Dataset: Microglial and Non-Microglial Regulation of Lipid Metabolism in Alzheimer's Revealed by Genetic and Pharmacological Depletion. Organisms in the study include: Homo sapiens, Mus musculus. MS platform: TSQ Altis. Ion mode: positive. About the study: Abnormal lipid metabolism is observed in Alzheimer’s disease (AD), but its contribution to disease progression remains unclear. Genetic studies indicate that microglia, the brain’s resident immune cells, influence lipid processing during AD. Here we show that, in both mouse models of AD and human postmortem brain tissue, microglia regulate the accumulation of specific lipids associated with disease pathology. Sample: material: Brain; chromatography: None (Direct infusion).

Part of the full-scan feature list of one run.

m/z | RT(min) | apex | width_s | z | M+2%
664.0 | 6.10 | 2.1e5 | 5 | - | -
845.2 | 6.10 | 2.0e5 | 3 | - | -
649.2 | 6.10 | 1.9e5 | 4 | - | -
820.0 | 6.10 | 1.6e5 | 6 | - | -
881.0 | 6.11 | 2.6e5 | 14 | - | -
642.5 | 6.11 | 2.6e5 | 7 | - | -
954.8 | 6.11 | 2.3e5 | 11 | - | -
992.5 | 6.11 | 2.3e5 | 13 | - | -
661.0 | 6.13 | 3.2e5 | 25 | - | -
974.0 | 6.13 | 2.9e5 | 6 | - | -
981.9 | 6.13 | 2.3e5 | 18 | - | -
948.2 | 6.13 | 2.1e5 | 8 | - | -
985.5 | 6.14 | 3.3e5 | 24 | - | -
908.3 | 6.14 | 2.7e5 | 22 | - | -
991.9 | 6.14 | 2.6e5 | 35 | - | -
970.7 | 6.14 | 2.5e5 | 7 | - | -
615.6 | 6.14 | 2.1e5 | 14 | - | -
823.2 | 6.15 | 2.5e5 | 13 | - | -
929.0 | 6.15 | 2.2e5 | 14 | - | -
959.2 | 6.15 | 1.5e5 | 6 | - | -
996.3 | 6.17 | 2.8e5 | 21 | - | -
984.2 | 6.17 | 2.5e5 | 4 | 1 | -
918.9 | 6.17 | 2.5e5 | 6 | - | -
610.0 | 6.17 | 2.4e5 | 32 | - | -
626.7 | 6.17 | 2.4e5 | 14 | - | -
925.9 | 6.17 | 2.3e5 | 53 | - | -
957.0 | 6.17 | 2.3e5 | 26 | - | -
977.9 | 6.17 | 2.2e5 | 11 | - | -
714.1 | 6.17 | 1.4e5 | 8 | - | -
726.4 | 6.18 | 3.3e5 | 8 | - | -
632.9 | 6.18 | 3.3e5 | 14 | - | -
727.9 | 6.18 | 2.8e5 | 17 | - | -
893.8 | 6.18 | 2.8e5 | 19 | - | -
640.6 | 6.18 | 2.8e5 | 16 | - | -
677.9 | 6.18 | 2.6e5 | 11 | - | -
974.3 | 6.18 | 2.4e5 | 4 | - | -
637.9 | 6.19 | 3.2e5 | 8 | - | -
655.5 | 6.19 | 3.1e5 | 14 | - | -
950.2 | 6.19 | 3.0e5 | 22 | - | -
903.2 | 6.19 | 2.7e5 | 6 | - | -
901.5 | 6.19 | 2.7e5 | 7 | - | -
618.0 | 6.19 | 2.5e5 | 11 | - | -
857.9 | 6.19 | 2.4e5 | 10 | - | -
926.9 | 6.19 | 2.4e5 | 9 | - | -
873.2 | 6.19 | 2.0e5 | 10 | - | -
885.2 | 6.21 | 3.3e5 | 18 | - | -
733.6 | 6.21 | 3.1e5 | 18 | - | -
924.5 | 6.21 | 2.7e5 | 15 | - | -
645.7 | 6.21 | 2.6e5 | 34 | - | -
937.0 | 6.21 | 2.6e5 | 6 | - | -
950.6 | 6.21 | 2.5e5 | 22 | - | -
967.1 | 6.21 | 2.3e5 | 8 | - | -
828.8 | 6.21 | 2.2e5 | 6 | - | -
889.5 | 6.22 | 3.2e5 | 49 | - | -
705.4 | 6.22 | 3.2e5 | 60 | - | -
896.2 | 6.22 | 2.9e5 | 4 | - | -
964.6 | 6.22 | 2.3e5 | 22 | - | -
918.0 | 6.22 | 2.3e5 | 20 | - | -
650.4 | 6.23 | 3.1e5 | 14 | - | -
904.1 | 6.23 | 3.1e5 | 18 | - | -
687.7 | 6.23 | 3.1e5 | 51 | - | -
875.5 | 6.23 | 3.0e5 | 37 | - | -
956.1 | 6.23 | 2.9e5 | 13 | - | -
986.5 | 6.23 | 2.8e5 | 52 | - | -
715.8 | 6.23 | 2.8e5 | 10 | - | -
913.0 | 6.23 | 2.3e5 | 27 | - | -
672.1 | 6.23 | 2.1e5 | 8 | - | -
934.0 | 6.23 | 2.1e5 | 8 | - | -
940.1 | 6.23 | 2.1e5 | 18 | - | -
938.3 | 6.25 | 3.2e5 | 14 | - | -
916.6 | 6.25 | 3.1e5 | 25 | - | -
884.7 | 6.25 | 2.7e5 | 6 | - | -
984.6 | 6.25 | 2.4e5 | 24 | - | -
993.6 | 6.25 | 2.1e5 | 21 | - | -
940.9 | 6.25 | 2.0e5 | 10 | - | -
623.1 | 6.26 | 2.6e5 | 18 | - | -
906.3 | 6.26 | 2.5e5 | 21 | - | -
699.7 | 6.26 | 2.3e5 | 5 | - | -
977.2 | 6.26 | 2.3e5 | 4 | - | -
829.8 | 6.27 | 3.2e5 | 25 | - | -
888.0 | 6.27 | 3.2e5 | 19 | - | -
936.1 | 6.27 | 3.1e5 | 11 | - | -
837.0 | 6.27 | 2.9e5 | 9 | - | -
666.4 | 6.27 | 2.8e5 | 41 | - | -
990.7 | 6.27 | 2.7e5 | 9 | - | -
685.9 | 6.27 | 2.5e5 | 6 | - | -
941.4 | 6.27 | 2.4e5 | 59 | - | -
960.9 | 6.27 | 2.2e5 | 6 | - | -
891.5 | 6.29 | 3.2e5 | 27 | - | -
887.1 | 6.29 | 2.7e5 | 10 | - | -
660.0 | 6.29 | 2.5e5 | 13 | - | -
863.0 | 6.29 | 2.4e5 | 14 | - | -
949.2 | 6.29 | 2.1e5 | 7 | - | -
638.2 | 6.30 | 3.0e5 | 19 | - | -
709.8 | 6.30 | 3.0e5 | 14 | - | -
691.5 | 6.30 | 2.9e5 | 14 | - | -
621.5 | 6.30 | 2.9e5 | 14 | - | -
981.4 | 6.30 | 2.8e5 | 23 | - | -
690.5 | 6.30 | 2.8e5 | 15 | - | -
890.8 | 6.30 | 2.7e5 | 18 | - | -
907.6 | 6.30 | 2.7e5 | 31 | - | -
639.7 | 6.30 | 2.7e5 | 10 | - | -
733.1 | 6.31 | 3.0e5 | 17 | - | -
971.6 | 6.31 | 3.0e5 | 32 | - | -
689.2 | 6.31 | 3.0e5 | 15 | - | -
642.6 | 6.31 | 2.8e5 | 17 | - | -
672.9 | 6.31 | 2.8e5 | 22 | - | -
627.4 | 6.31 | 2.8e5 | 18 | - | -
718.4 | 6.31 | 2.7e5 | 24 | - | -
604.0 | 6.31 | 2.6e5 | 17 | - | -
982.9 | 6.31 | 2.5e5 | 49 | - | -
720.2 | 6.31 | 2.3e5 | 15 | - | -
974.0 | 6.33 | 3.0e5 | 17 | - | -
648.7 | 6.33 | 2.8e5 | 5 | - | -
986.8 | 6.33 | 2.3e5 | 7 | - | -
830.1 | 6.34 | 3.2e5 | 6 | - | -
631.9 | 6.34 | 2.8e5 | 9 | - | -
953.5 | 6.34 | 2.7e5 | 26 | - | -
992.1 | 6.34 | 2.2e5 | 6 | - | -
915.5 | 6.35 | 3.3e5 | 44 | - | -
882.8 | 6.35 | 3.1e5 | 20 | - | -
831.7 | 6.35 | 3.1e5 | 13 | - | -
703.5 | 6.35 | 2.7e5 | 13 | - | -
976.7 | 6.35 | 2.6e5 | 38 | - | -
981.9 | 6.35 | 2.5e5 | 4 | - | -
648.0 | 6.35 | 2.3e5 | 6 | - | -
958.9 | 6.35 | 2.3e5 | 25 | - | -
963.3 | 6.35 | 2.0e5 | 14 | - | -
994.8 | 6.35 | 1.9e5 | 30 | - | -
961.8 | 6.37 | 2.8e5 | 25 | - | -
656.3 | 6.37 | 2.7e5 | 18 | - | -
623.6 | 6.37 | 2.6e5 | 16 | - | -
895.0 | 6.37 | 2.6e5 | 9 | - | -
654.8 | 6.37 | 2.5e5 | 9 | - | -
968.9 | 6.37 | 2.5e5 | 13 | - | -
611.3 | 6.38 | 3.3e5 | 10 | - | -
913.9 | 6.38 | 3.3e5 | 18 | - | -
618.5 | 6.38 | 3.2e5 | 35 | - | -
912.2 | 6.38 | 3.1e5 | 5 | - | -
872.3 | 6.38 | 2.9e5 | 33 | - | -
620.7 | 6.38 | 2.8e5 | 26 | - | -
761.8 | 6.38 | 2.7e5 | 6 | - | -
856.0 | 6.38 | 2.7e5 | 6 | - | -
853.1 | 6.38 | 2.4e5 | 3 | - | -
942.8 | 6.38 | 2.4e5 | 29 | - | -
994.4 | 6.38 | 2.2e5 | 21 | - | -
998.9 | 6.38 | 2.1e5 | 19 | - | -
932.3 | 6.39 | 2.9e5 | 20 | - | -
728.6 | 6.39 | 2.7e5 | 13 | - | -
676.9 | 6.39 | 2.6e5 | 9 | - | -
972.1 | 6.39 | 2.5e5 | 16 | - | -
891.9 | 6.39 | 2.4e5 | 9 | - | -
708.9 | 6.39 | 2.4e5 | 8 | - | -
614.9 | 6.39 | 2.2e5 | 3 | - | -
984.0 | 6.39 | 2.1e5 | 10 | - | -
919.0 | 6.41 | 2.4e5 | 11 | - | -
989.6 | 6.41 | 2.1e5 | 26 | - | -
896.0 | 6.41 | 2.0e5 | 9 | - | -
624.4 | 6.42 | 2.8e5 | 21 | - | -
727.9 | 6.42 | 2.6e5 | 8 | - | -
954.1 | 6.42 | 2.2e5 | 16 | - | -
698.7 | 6.43 | 3.0e5 | 6 | - | -
689.5 | 6.43 | 2.9e5 | 14 | - | -
961.3 | 6.43 | 2.8e5 | 14 | - | -
955.0 | 6.43 | 2.6e5 | 14 | - | -
939.0 | 6.43 | 2.6e5 | 13 | - | -
971.0 | 6.43 | 2.4e5 | 14 | - | -
992.5 | 6.43 | 2.4e5 | 25 | - | -
981.5 | 6.43 | 2.3e5 | 5 | - | -
969.7 | 6.43 | 2.3e5 | 22 | - | -
937.1 | 6.43 | 2.2e5 | 9 | - | -
976.2 | 6.43 | 2.0e5 | 14 | - | -
697.6 | 6.45 | 3.0e5 | 10 | - | -
877.4 | 6.45 | 2.9e5 | 22 | - | -
916.9 | 6.45 | 2.4e5 | 10 | - | -
619.3 | 6.45 | 2.3e5 | 21 | - | -
935.7 | 6.46 | 2.8e5 | 39 | - | -
668.6 | 6.46 | 2.4e5 | 12 | - | -
977.9 | 6.46 | 2.2e5 | 16 | - | -
924.3 | 6.46 | 2.1e5 | 6 | - | -
889.3 | 6.47 | 2.4e5 | 28 | - | -
876.0 | 6.47 | 2.3e5 | 13 | - | -
991.3 | 6.47 | 1.9e5 | 23 | - | -
647.0 | 6.49 | 3.3e5 | 6 | - | -
909.1 | 6.49 | 2.9e5 | 14 | 1 | -
898.1 | 6.49 | 2.3e5 | 6 | - | -
968.0 | 6.49 | 2.3e5 | 18 | 1 | -
987.2 | 6.49 | 2.2e5 | 17 | - | -
923.8 | 6.49 | 1.6e5 | 6 | - | -
857.9 | 6.50 | 3.2e5 | 13 | - | -
653.5 | 6.50 | 3.0e5 | 13 | - | -
884.6 | 6.50 | 2.8e5 | 30 | - | -
717.8 | 6.50 | 2.8e5 | 14 | - | -
902.2 | 6.50 | 2.2e5 | 11 | - | -
664.3 | 6.50 | 2.2e5 | 12 | - | -
622.9 | 6.51 | 2.4e5 | 34 | - | -
628.0 | 6.51 | 2.3e5 | 21 | - | -
923.4 | 6.51 | 2.3e5 | 10 | - | -
912.4 | 6.53 | 3.2e5 | 9 | - | -
833.9 | 6.53 | 3.2e5 | 8 | - | -
869.2 | 6.53 | 3.0e5 | 14 | - | -
833.2 | 6.53 | 2.9e5 | 14 | - | -
899.1 | 6.53 | 2.5e5 | 6 | - | -
608.3 | 6.53 | 2.5e5 | 30 | - | -
685.5 | 6.53 | 2.4e5 | 22 | - | -
993.8 | 6.53 | 2.4e5 | 6 | - | -
714.6 | 6.53 | 2.4e5 | 6 | - | -
899.9 | 6.53 | 2.4e5 | 7 | - | -
926.9 | 6.53 | 2.1e5 | 6 | - | -
889.1 | 6.53 | 1.9e5 | 13 | - | -
981.2 | 6.54 | 3.0e5 | 10 | - | -
638.9 | 6.54 | 3.0e5 | 11 | - | -
843.9 | 6.54 | 2.9e5 | 25 | - | -
671.7 | 6.54 | 2.7e5 | 23 | - | -
828.2 | 6.54 | 2.5e5 | 22 | - | -
842.2 | 6.54 | 2.5e5 | 6 | - | -
924.6 | 6.54 | 2.2e5 | 13 | - | -
720.6 | 6.55 | 2.8e5 | 38 | - | -
610.3 | 6.55 | 2.6e5 | 17 | - | -
632.9 | 6.55 | 2.6e5 | 11 | - | -
649.0 | 6.55 | 2.4e5 | 13 | - | -
862.0 | 6.55 | 2.1e5 | 10 | - | -
936.0 | 6.55 | 1.6e5 | 8 | - | -
877.8 | 6.57 | 3.1e5 | 19 | - | -
911.7 | 6.57 | 3.0e5 | 15 | - | -
662.2 | 6.57 | 2.7e5 | 17 | - | -
998.5 | 6.57 | 2.7e5 | 7 | - | -
719.0 | 6.57 | 2.4e5 | 6 | - | -
863.2 | 6.57 | 1.9e5 | 14 | - | -
975.0 | 6.58 | 2.8e5 | 5 | - | -
959.9 | 6.58 | 2.8e5 | 10 | - | -
958.9 | 6.58 | 2.8e5 | 15 | - | -
715.2 | 6.58 | 2.8e5 | 31 | - | -
689.0 | 6.58 | 2.7e5 | 7 | - | -
729.1 | 6.58 | 2.5e5 | 6 | - | -
608.6 | 6.58 | 2.4e5 | 3 | - | -
995.5 | 6.58 | 2.0e5 | 23 | - | -
713.8 | 6.58 | 1.8e5 | 10 | - | -
908.1 | 6.58 | 1.5e5 | 4 | - | -
868.8 | 6.59 | 2.8e5 | 3 | - | -
909.5 | 6.59 | 2.6e5 | 47 | - | -
859.0 | 6.59 | 2.4e5 | 6 | - | -
905.2 | 6.59 | 2.1e5 | 6 | - | -
811.3 | 6.61 | 3.2e5 | 3 | - | -
631.7 | 6.61 | 2.8e5 | 10 | - | -
962.6 | 6.61 | 2.7e5 | 19 | - | -
883.3 | 6.61 | 2.6e5 | 30 | - | -
887.1 | 6.61 | 2.4e5 | 20 | - | -
619.8 | 6.61 | 2.4e5 | 43 | - | -
855.8 | 6.61 | 2.3e5 | 7 | - | -
973.9 | 6.61 | 2.3e5 | 14 | - | -
895.0 | 6.61 | 2.2e5 | 8 | - | -
918.1 | 6.61 | 2.1e5 | 10 | - | -
663.1 | 6.62 | 2.9e5 | 14 | - | -
845.7 | 6.62 | 2.9e5 | 16 | - | -
673.5 | 6.62 | 2.7e5 | 3 | - | -
708.3 | 6.62 | 2.5e5 | 7 | - | -
922.0 | 6.62 | 2.5e5 | 16 | - | -
613.9 | 6.62 | 2.4e5 | 16 | - | -
710.6 | 6.63 | 3.3e5 | 13 | - | -
852.7 | 6.63 | 3.2e5 | 11 | - | -
667.8 | 6.63 | 2.6e5 | 22 | - | -
622.2 | 6.63 | 2.6e5 | 38 | - | -
677.3 | 6.63 | 2.5e5 | 10 | - | -
684.8 | 6.63 | 2.5e5 | 13 | - | -
961.2 | 6.63 | 1.4e5 | 9 | - | -
904.5 | 6.65 | 3.2e5 | 23 | - | -
604.5 | 6.65 | 2.7e5 | 23 | - | -
957.3 | 6.65 | 2.5e5 | 8 | - | -
688.5 | 6.65 | 2.5e5 | 16 | - | -
732.8 | 6.65 | 2.3e5 | 10 | - | -
898.0 | 6.65 | 2.3e5 | 8 | - | -
827.2 | 6.66 | 3.0e5 | 8 | - | -
911.0 | 6.66 | 2.3e5 | 10 | - | -
923.0 | 6.66 | 1.6e5 | 8 | - | -
702.1 | 6.67 | 3.2e5 | 11 | - | -
699.7 | 6.67 | 2.8e5 | 13 | - | -
662.4 | 6.67 | 2.8e5 | 14 | - | -
898.8 | 6.67 | 2.4e5 | 10 | - | -
909.0 | 6.67 | 2.2e5 | 6 | - | -
907.2 | 6.67 | 2.0e5 | 9 | - | -
920.8 | 6.67 | 1.8e5 | 6 | - | -
627.5 | 6.69 | 2.6e5 | 9 | - | -
678.2 | 6.69 | 2.6e5 | 12 | - | -
913.7 | 6.69 | 2.6e5 | 10 | - | -
907.9 | 6.69 | 2.1e5 | 6 | - | -
920.1 | 6.69 | 1.5e5 | 6 | - | -
712.9 | 6.70 | 3.0e5 | 7 | - | -
609.4 | 6.71 | 2.9e5 | 30 | - | -
821.9 | 6.71 | 2.8e5 | 10 | - | -
960.4 | 6.71 | 2.5e5 | 9 | - | -
936.0 | 6.71 | 1.8e5 | 6 | - | -
998.8 | 6.71 | 1.7e5 | 11 | - | -
671.3 | 6.73 | 2.9e5 | 37 | - | -
829.9 | 6.73 | 2.8e5 | 8 | - | -
619.3 | 6.73 | 2.4e5 | 13 | - | -
609.8 | 6.73 | 2.3e5 | 10 | - | -
949.8 | 6.73 | 2.3e5 | 3 | - | -
626.6 | 6.74 | 2.9e5 | 19 | - | -
951.0 | 6.74 | 2.5e5 | 12 | - | -
981.5 | 6.74 | 2.5e5 | 10 | - | -
858.8 | 6.75 | 3.1e5 | 6 | - | -
705.9 | 6.75 | 2.7e5 | 6 | - | -
633.1 | 6.75 | 2.7e5 | 10 | - | -
718.3 | 6.75 | 2.3e5 | 6 | - | -
900.0 | 6.75 | 2.2e5 | 14 | - | -
601.1 | 6.77 | 3.1e5 | 32 | - | -
838.1 | 6.77 | 3.0e5 | 9 | - | -
924.2 | 6.77 | 1.9e5 | 9 | - | -
976.1 | 6.77 | 1.7e5 | 8 | - | -
896.3 | 6.78 | 2.9e5 | 16 | - | -
963.9 | 6.78 | 2.3e5 | 9 | 1 | -
600.8 | 6.79 | 2.9e5 | 14 | - | -
716.4 | 6.79 | 2.8e5 | 8 | - | -
648.9 | 6.79 | 2.8e5 | 18 | - | -
621.6 | 6.79 | 2.4e5 | 25 | - | -
969.7 | 6.79 | 2.4e5 | 11 | - | -
917.3 | 6.79 | 2.3e5 | 14 | - | -
927.9 | 6.79 | 2.0e5 | 6 | - | -
949.2 | 6.79 | 1.8e5 | 6 | - | -
745.5 | 6.81 | 3.1e5 | 13 | - | -
640.9 | 6.81 | 3.0e5 | 18 | - | -
689.9 | 6.81 | 2.8e5 | 18 | - | -
675.7 | 6.81 | 2.8e5 | 21 | - | -
750.1 | 6.81 | 2.6e5 | 6 | - | -
606.8 | 6.81 | 2.4e5 | 11 | - | -
856.3 | 6.81 | 2.4e5 | 5 | - | -
687.3 | 6.82 | 2.9e5 | 12 | - | -
699.6 | 6.82 | 2.7e5 | 7 | - | -
914.3 | 6.82 | 2.4e5 | 9 | - | -
989.6 | 6.82 | 2.3e5 | 21 | - | -
824.9 | 6.82 | 2.3e5 | 14 | - | -
924.9 | 6.82 | 2.1e5 | 11 | - | -
761.9 | 6.83 | 3.3e5 | 5 | - | -
677.7 | 6.83 | 3.0e5 | 33 | - | -
921.8 | 6.83 | 2.8e5 | 10 | - | -
834.9 | 6.85 | 2.8e5 | 5 | - | -
628.4 | 6.85 | 2.8e5 | 47 | - | -
713.8 | 6.85 | 2.7e5 | 10 | - | -
660.1 | 6.85 | 2.1e5 | 11 | - | -
937.1 | 6.85 | 1.9e5 | 6 | - | -
717.8 | 6.86 | 2.6e5 | 6 | - | -
983.5 | 6.86 | 2.5e5 | 22 | - | -
890.3 | 6.86 | 2.3e5 | 9 | - | -
873.0 | 6.86 | 2.2e5 | 5 | - | -
653.9 | 6.86 | 2.0e5 | 8 | - | -
748.1 | 6.87 | 2.7e5 | 6 | - | -
674.5 | 6.87 | 2.4e5 | 10 | - | -
620.1 | 6.87 | 2.2e5 | 12 | - | -
868.1 | 6.87 | 2.1e5 | 8 | - | -
905.2 | 6.87 | 1.9e5 | 6 | - | -
885.6 | 6.89 | 2.9e5 | 4 | - | -
687.9 | 6.89 | 2.1e5 | 6 | - | -
999.1 | 6.89 | 1.8e5 | 8 | - | -
804.9 | 6.90 | 2.9e5 | 6 | - | -
892.9 | 6.90 | 2.5e5 | 6 | - | -
879.1 | 6.90 | 2.3e5 | 4 | - | -
615.6 | 6.90 | 2.2e5 | 6 | - | -
966.1 | 6.90 | 1.8e5 | 7 | - | -
872.3 | 6.91 | 2.7e5 | 10 | - | -
659.0 | 6.91 | 2.5e5 | 17 | - | -
698.6 | 6.91 | 1.8e5 | 6 | - | -
672.0 | 6.94 | 2.1e5 | 4 | - | -
